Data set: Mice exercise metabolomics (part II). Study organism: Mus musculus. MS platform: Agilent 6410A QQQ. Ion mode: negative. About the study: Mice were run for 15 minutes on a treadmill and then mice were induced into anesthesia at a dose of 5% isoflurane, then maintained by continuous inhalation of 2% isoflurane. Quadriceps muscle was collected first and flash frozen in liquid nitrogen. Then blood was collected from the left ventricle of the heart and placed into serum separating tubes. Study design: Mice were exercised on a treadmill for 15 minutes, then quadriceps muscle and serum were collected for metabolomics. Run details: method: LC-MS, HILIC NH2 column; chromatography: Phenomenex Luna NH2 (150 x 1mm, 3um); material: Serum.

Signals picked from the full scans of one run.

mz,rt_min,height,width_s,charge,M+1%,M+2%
725.494,30.12,1.6e3,80,-,-,-
417.077,30.12,1.2e3,26,-,-,-
115.079,30.13,1.4e3,67,-,-,-
250.982,30.13,9.1e2,20,-,-,-
173.958,30.13,8.6e2,6,-,-,-
235.182,30.17,1.6e3,15,-,-,-
364.889,30.17,9.9e2,18,-,-,-
143.110,30.18,1.4e3,19,-,-,-
194.909,30.20,2.6e3,13,-,-,-
417.077,30.22,1.0e3,4,1,37,-
230.989,30.23,9.0e2,12,-,-,-
173.962,30.23,8.6e2,6,-,-,-
283.267,30.25,3.0e3,73,-,-,-
263.059,30.25,1.3e3,8,-,-,-
274.055,30.25,1.1e3,19,-,-,-
209.071,30.25,1.1e3,25,-,-,-
345.094,30.25,8.8e2,10,-,-,-
171.141,30.27,1.8e3,43,-,-,-
124.010,30.27,1.1e3,83,-,-,-
196.908,30.28,8.4e2,12,-,-,-
208.075,30.30,1.8e3,13,-,-,-
312.907,30.30,1.7e3,7,-,-,-
227.204,30.30,1.4e3,11,-,-,-
177.044,30.30,1.1e3,7,-,-,-
417.072,30.30,1.1e3,6,-,-,-
160.844,30.30,1.0e3,18,-,-,-
234.004,30.30,9.8e2,22,-,-,-
312.912,30.32,1.7e3,13,-,-,-
339.037,30.32,1.4e3,19,-,-,-
234.926,30.33,1.7e3,13,-,-,-
136.939,30.33,1.1e3,11,-,-,-
121.033,30.33,9.2e2,31,-,-,-
59.017,30.35,1.3e3,33,-,-,-
726.501,30.37,1.1e3,65,-,-,-
261.073,30.42,2.9e3,4,-,-,-
157.140,30.42,2.2e3,4,-,-,-
339.050,30.42,1.0e3,7,-,-,-
196.921,30.42,8.0e2,6,-,-,-
194.922,30.43,2.7e3,4,-,-,-
325.037,30.43,1.5e3,6,-,-,-
256.250,30.43,1.0e3,6,-,-,-
214.928,30.43,9.9e2,8,-,-,-
195.827,30.43,9.9e2,4,-,-,-
314.919,30.45,1.1e3,8,-,-,-
725.503,30.47,1.4e3,10,2,70,-
288.920,30.48,3.7e3,8,-,-,-
248.050,30.50,1.4e3,10,-,-,-
806.991,30.53,8.4e2,68,-,-,-
336.902,30.55,1.6e3,22,-,-,-
1040.038,30.55,1.5e3,92,-,-,-
194.909,30.57,2.5e3,17,-,-,-
265.151,30.57,1.5e3,19,-,-,-
154.950,30.58,3.4e3,33,-,-,-
196.909,30.58,9.0e2,15,-,-,-
330.926,30.60,1.4e3,11,-,-,-
258.926,30.62,2.6e3,6,-,-,-
197.811,30.62,2.0e3,26,-,-,-
199.175,30.62,1.0e3,28,-,-,-
330.981,30.62,9.7e2,12,-,-,-
115.079,30.63,1.4e3,42,-,-,-
417.075,30.63,1.2e3,21,1,32,-
209.068,30.63,1.0e3,10,-,-,-
177.047,30.65,1.1e3,14,-,-,-
271.161,30.65,8.5e2,28,-,-,-
193.056,30.68,1.4e3,7,-,-,-
725.997,30.68,1.2e3,92,-,-,-
136.939,30.68,1.0e3,8,-,-,-
345.092,30.70,9.4e2,61,-,-,-
193.059,30.73,1.9e3,5,-,-,-
272.886,30.73,1.5e3,42,-,-,-
364.894,30.73,9.2e2,14,-,-,-
314.911,30.73,8.9e2,25,-,-,-
284.272,30.73,8.7e2,58,-,-,-
288.912,30.80,3.1e3,17,-,-,-
136.939,30.80,1.3e3,89,-,-,-
263.058,30.80,1.3e3,23,-,-,-
292.895,30.80,1.1e3,9,-,-,-
177.042,30.80,9.4e2,5,-,-,-
261.058,30.82,2.7e3,10,-,-,-
234.924,30.82,1.8e3,10,-,-,-
248.046,30.82,1.6e3,23,-,-,-
235.186,30.82,1.3e3,19,-,-,-
214.917,30.82,9.9e2,19,-,-,-
230.988,30.82,8.5e2,8,-,-,-
209.071,30.85,1.1e3,28,-,-,-
258.924,30.87,2.5e3,24,-,-,-
364.889,30.87,9.8e2,10,-,-,-
331.105,30.88,8.0e2,13,-,-,-
336.901,30.90,1.5e3,71,-,-,-
288.915,30.92,3.3e3,7,-,-,-
171.144,30.92,1.8e3,11,-,-,-
325.023,30.92,1.7e3,34,-,-,-
234.927,30.92,1.6e3,17,-,-,-
177.046,30.92,1.4e3,8,-,-,-
364.895,30.92,9.0e2,7,-,-,-
157.126,30.93,2.6e3,33,-,-,-
325.020,30.93,1.7e3,15,-,-,-
134.897,30.95,1.7e3,86,-,-,-
287.915,30.95,1.4e3,32,-,-,-
233.928,30.97,2.1e3,30,-,-,-
265.154,30.97,1.7e3,12,-,-,-
194.911,30.98,2.0e3,14,-,-,-
214.918,30.98,8.3e2,58,-,-,-
312.911,31.00,2.0e3,32,-,-,-
326.024,31.00,1.1e3,7,-,-,-
193.055,31.03,1.6e3,9,-,-,-
234.923,31.05,1.4e3,5,-,-,-
171.140,31.05,1.4e3,7,-,-,-
644.961,31.05,8.1e2,57,-,-,-
330.922,31.07,1.4e3,43,-,-,-
194.908,31.08,2.3e3,14,-,-,-
173.959,31.08,8.1e2,11,-,-,-
265.149,31.10,1.2e3,7,-,-,-
258.922,31.12,2.3e3,8,-,-,-
283.268,31.13,3.1e3,32,-,-,-
180.992,31.13,8.8e2,12,-,-,-
194.909,31.15,2.3e3,128,-,-,-
209.069,31.15,1.1e3,51,-,-,-
364.893,31.15,9.1e2,6,-,-,-
196.907,31.15,8.5e2,27,-,-,-
199.806,31.15,8.2e2,12,-,-,-
256.239,31.17,1.3e3,61,-,-,-
292.895,31.17,8.4e2,24,-,-,-
208.074,31.18,1.8e3,52,-,-,-
325.023,31.20,1.6e3,48,-,-,-
174.961,31.20,1.0e3,12,-,-,-
233.927,31.22,1.8e3,88,-,-,-
211.067,31.22,8.3e2,42,-,-,-
176.048,31.23,2.7e3,90,-,-,-
234.926,31.23,2.0e3,45,-,-,-
171.140,31.23,1.9e3,10,-,-,-
177.044,31.25,1.1e3,46,-,-,-
199.174,31.25,9.2e2,26,-,-,-
230.989,31.27,1.1e3,29,-,-,-
272.888,31.27,1.0e3,10,-,-,-
173.962,31.27,9.4e2,15,-,-,-
234.007,31.27,8.8e2,20,-,-,-
199.171,31.27,8.1e2,19,-,-,-
193.056,31.28,1.9e3,8,-,-,-
199.807,31.28,1.1e3,48,-,-,-
280.988,31.28,8.2e2,38,-,-,-
154.950,31.32,3.4e3,76,-,-,-
288.912,31.33,3.1e3,79,-,-,-
129.095,31.38,9.3e2,67,-,-,-
272.885,31.40,1.4e3,31,-,-,-
364.890,31.42,8.7e2,32,-,-,-
265.149,31.43,1.3e3,35,-,-,-
271.088,31.43,1.1e3,60,-,-,-
292.894,31.48,8.1e2,85,-,-,-
417.078,31.50,1.2e3,13,-,-,-
314.909,31.55,8.7e2,29,-,-,-
271.160,31.57,9.8e2,38,-,-,-
261.060,31.58,3.3e3,42,-,-,-
312.907,31.60,1.6e3,7,1,35,-
330.927,31.60,1.4e3,11,-,-,-
174.958,31.62,9.9e2,58,-,-,-
327.023,31.62,8.5e2,6,-,-,-
235.184,31.63,1.4e3,38,-,-,-
250.982,31.63,8.6e2,63,-,-,-
199.172,31.67,9.6e2,25,-,-,-
275.110,31.67,8.3e2,46,-,-,-
196.906,31.70,1.0e3,18,-,-,-
274.057,31.72,1.3e3,14,-,-,-
208.075,31.73,2.1e3,38,-,-,-
287.913,31.75,1.1e3,30,-,-,-
256.237,31.77,1.3e3,15,-,-,-
197.808,31.78,1.6e3,8,-,-,-
235.181,31.80,1.0e3,13,-,-,-
261.058,31.82,3.4e3,12,-,-,-
725.490,31.82,1.1e3,9,-,-,-
314.905,31.82,8.4e2,8,-,-,-
330.981,31.85,8.8e2,4,-,-,-
327.023,31.85,8.0e2,14,-,-,-
173.961,31.87,8.9e2,15,-,-,-
157.126,31.88,2.5e3,67,1,14,-
199.176,31.92,1.2e3,13,-,-,-
230.989,31.92,1.2e3,41,-,-,-
195.037,31.93,1.0e3,40,-,-,-
209.938,31.95,1.3e3,36,-,-,-
272.889,31.95,1.1e3,23,-,-,-
286.110,31.95,8.1e2,7,-,-,-
235.185,31.97,1.2e3,13,-,-,-
197.811,31.98,2.2e3,103,-,-,-
173.959,31.98,8.1e2,17,-,-,-
312.915,32.00,1.7e3,8,-,-,-
345.093,32.02,1.3e3,46,-,-,-
209.071,32.02,1.0e3,54,-,-,-
177.045,32.03,9.5e2,22,-,-,-
258.924,32.05,2.3e3,20,-,-,-
227.209,32.07,1.1e3,9,-,-,-
199.810,32.07,1.0e3,9,-,-,-
134.897,32.08,1.8e3,96,-,-,-
130.996,32.08,9.0e2,71,-,-,-
209.937,32.13,1.4e3,33,-,-,-
180.991,32.15,9.1e2,5,-,-,-
162.842,32.15,8.4e2,34,-,-,-
271.161,32.18,8.6e2,25,-,-,-
364.891,32.18,8.1e2,17,-,-,-
173.961,32.20,8.9e2,26,-,-,-
280.989,32.22,8.8e2,58,-,-,-
